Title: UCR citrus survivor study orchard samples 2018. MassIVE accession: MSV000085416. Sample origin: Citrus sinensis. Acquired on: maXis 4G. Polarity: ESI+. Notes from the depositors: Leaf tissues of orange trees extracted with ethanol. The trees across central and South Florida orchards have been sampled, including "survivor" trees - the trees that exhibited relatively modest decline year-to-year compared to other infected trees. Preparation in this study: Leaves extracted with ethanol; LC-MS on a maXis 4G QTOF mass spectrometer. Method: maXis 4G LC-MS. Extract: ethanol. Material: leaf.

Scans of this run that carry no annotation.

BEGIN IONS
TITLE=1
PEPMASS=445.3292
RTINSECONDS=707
445.3297 100
443.2334 12
427.3684 11
400.2943 7
399.2848 19
276.2572 6
249.2225 6
165.0928 12
147.1119 7
109.1023 5
END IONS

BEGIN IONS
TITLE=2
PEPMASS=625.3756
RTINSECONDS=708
625.3719 100
623.3188 11
622.3099 18
609.4565 5
498.4253 40
497.4190 93
421.2715 6
313.2754 7
241.1763 5
183.0414 8
END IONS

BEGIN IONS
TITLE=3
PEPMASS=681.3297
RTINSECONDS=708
681.3291 100
677.5405 19
594.2875 24
593.2794 35
550.2955 13
549.2830 27
504.2470 13
503.2444 57
420.2262 12
123.0420 12
END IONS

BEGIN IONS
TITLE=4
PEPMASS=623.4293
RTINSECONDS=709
621.3071 38
561.2828 7
498.4247 38
497.4221 100
460.2403 4
421.2753 4
313.2751 7
183.0438 4
167.1423 5
109.1028 4
END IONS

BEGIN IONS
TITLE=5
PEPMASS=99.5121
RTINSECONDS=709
98.0083 32
97.9514 15
97.0101 100
93.0607 14
88.0038 36
78.9983 37
END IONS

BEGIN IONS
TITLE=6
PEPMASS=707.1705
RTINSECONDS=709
707.1686 100
705.4716 17
703.5344 15
578.5167 13
577.5110 15
563.5312 8
407.2448 9
360.0411 12
291.1936 8
124.0880 9
END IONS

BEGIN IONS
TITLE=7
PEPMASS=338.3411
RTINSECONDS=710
338.3445 100
322.3172 18
321.3172 26
303.3088 22
209.1895 12
184.1718 16
149.1316 12
125.1312 18
111.1189 16
95.0885 15
END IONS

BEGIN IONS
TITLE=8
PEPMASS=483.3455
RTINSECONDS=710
483.3470 100
481.2717 48
481.2291 83
399.3159 61
378.3422 52
259.0956 60
235.1310 52
155.1879 48
137.1320 43
123.1144 47
END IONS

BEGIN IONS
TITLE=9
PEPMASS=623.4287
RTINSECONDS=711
621.4468 4
621.3118 42
499.4168 4
498.4247 27
497.4212 100
460.2246 4
445.1976 5
313.2704 5
241.1805 6
167.1423 5
END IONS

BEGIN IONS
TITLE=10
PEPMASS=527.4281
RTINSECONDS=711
527.4297 100
525.4166 6
525.2902 7
485.3532 4
363.1147 3
299.1922 5
229.0922 4
225.0414 3
152.0566 3
137.1333 4
END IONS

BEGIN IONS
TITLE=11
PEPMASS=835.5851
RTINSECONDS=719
835.5859 100
833.5740 9
817.5802 3
674.5479 3
673.5375 10
672.5388 43
671.5377 87
653.5264 6
613.4796 3
187.0358 9
END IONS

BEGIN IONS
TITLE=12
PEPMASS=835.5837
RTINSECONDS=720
835.5847 100
833.5571 8
673.5466 9
672.5403 41
671.5371 83
653.5228 7
574.4893 2
573.4890 4
335.2591 3
187.0329 5
END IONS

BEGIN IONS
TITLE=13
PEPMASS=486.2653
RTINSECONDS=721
483.4031 86
483.2480 61
358.1451 100
357.1292 63
337.1463 80
323.1086 66
310.0964 80
259.0965 61
181.0833 76
81.0339 68
END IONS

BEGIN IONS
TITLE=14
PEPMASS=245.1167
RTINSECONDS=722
245.1191 100
233.9142 12
228.2267 13
227.1741 12
190.0623 33
189.0557 100
185.1278 13
161.0609 18
131.0482 25
124.0872 25
END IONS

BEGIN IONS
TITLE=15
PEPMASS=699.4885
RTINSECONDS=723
699.4797 100
696.3596 7
683.5226 6
681.5235 7
575.5083 19
574.4896 20
573.4863 38
419.2411 18
364.2272 7
363.2145 35
END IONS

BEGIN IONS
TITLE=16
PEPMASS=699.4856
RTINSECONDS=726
699.4782 100
575.4980 19
574.4848 48
573.4873 86
364.2165 8
363.2124 32
313.2682 16
135.1180 8
109.0993 9
95.0842 11
END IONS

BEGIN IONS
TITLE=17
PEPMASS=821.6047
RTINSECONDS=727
821.6061 100
819.5980 21
819.4197 5
818.5505 4
817.6340 4
671.5309 7
331.2621 3
237.1155 3
157.1236 4
123.1160 7
END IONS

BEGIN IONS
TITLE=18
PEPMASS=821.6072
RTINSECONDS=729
821.6046 100
819.8781 6
819.5956 16
818.5461 5
817.5701 8
803.6002 6
802.5963 6
261.1956 5
147.1150 6
117.0883 6
END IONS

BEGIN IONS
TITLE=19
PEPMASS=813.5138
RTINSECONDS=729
813.5165 100
637.4774 9
619.4628 3
560.9812 3
535.2975 11
533.2761 23
505.2899 3
387.3091 3
303.2381 4
183.0650 3
END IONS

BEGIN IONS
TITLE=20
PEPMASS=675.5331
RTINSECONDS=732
675.5336 100
673.5118 36
673.4419 6
672.5478 10
672.4919 9
657.5222 12
553.5093 7
552.5005 38
551.5094 9
349.1372 11
END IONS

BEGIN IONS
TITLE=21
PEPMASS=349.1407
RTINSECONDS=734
349.1440 100
347.1841 24
319.8474 9
291.1536 9
290.1316 9
289.1313 10
247.0924 10
221.1154 8
183.0671 8
154.9614 8
END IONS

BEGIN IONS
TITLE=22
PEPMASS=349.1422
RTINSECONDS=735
349.1426 100
347.1838 17
332.0210 11
326.9629 8
293.1442 8
233.1080 10
139.1519 9
133.1039 10
123.0813 12
82.9436 9
END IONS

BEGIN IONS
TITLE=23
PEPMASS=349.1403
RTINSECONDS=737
349.1402 100
347.2553 30
347.1867 43
293.1432 33
291.1836 33
283.9028 15
227.0972 15
166.0616 16
159.0657 15
103.0635 17
END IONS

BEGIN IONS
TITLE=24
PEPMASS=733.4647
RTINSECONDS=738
731.5627 6
731.5016 8
607.4553 13
591.4521 13
590.4506 48
589.4509 100
278.1850 7
277.1791 26
249.1870 10
137.0598 42
END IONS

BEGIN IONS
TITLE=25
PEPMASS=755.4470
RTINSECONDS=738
755.4457 100
630.4424 32
629.4347 93
611.4348 12
575.5256 8
373.1958 8
335.2607 10
335.1830 10
311.2584 14
137.0584 10
END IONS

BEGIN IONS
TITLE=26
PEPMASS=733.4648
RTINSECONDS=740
608.4615 15
607.4587 10
590.4473 55
589.4484 100
314.2787 10
313.2737 14
278.1900 15
277.1803 59
177.1239 12
137.0598 51
END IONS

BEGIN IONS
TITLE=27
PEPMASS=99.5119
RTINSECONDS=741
97.9998 14
97.0100 91
89.0006 29
88.0040 100
83.9966 32
79.0000 29
END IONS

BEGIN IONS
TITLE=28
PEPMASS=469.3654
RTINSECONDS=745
469.3654 100
467.2632 10
467.2213 8
466.3680 6
267.1226 6
251.1292 5
221.0938 5
209.0765 6
145.1015 5
123.0421 5
END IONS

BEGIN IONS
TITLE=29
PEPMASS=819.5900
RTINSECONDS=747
819.5912 100
817.5862 2
816.5588 3
816.0511 3
815.5579 2
815.3925 1
802.5897 1
801.5871 2
237.1093 1
89.0577 1
END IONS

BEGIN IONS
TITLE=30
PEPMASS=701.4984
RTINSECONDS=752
701.5037 62
699.5606 9
699.5057 25
698.9898 36
698.4839 61
577.5167 12
575.4924 19
574.4864 47
573.4880 100
363.2136 9
END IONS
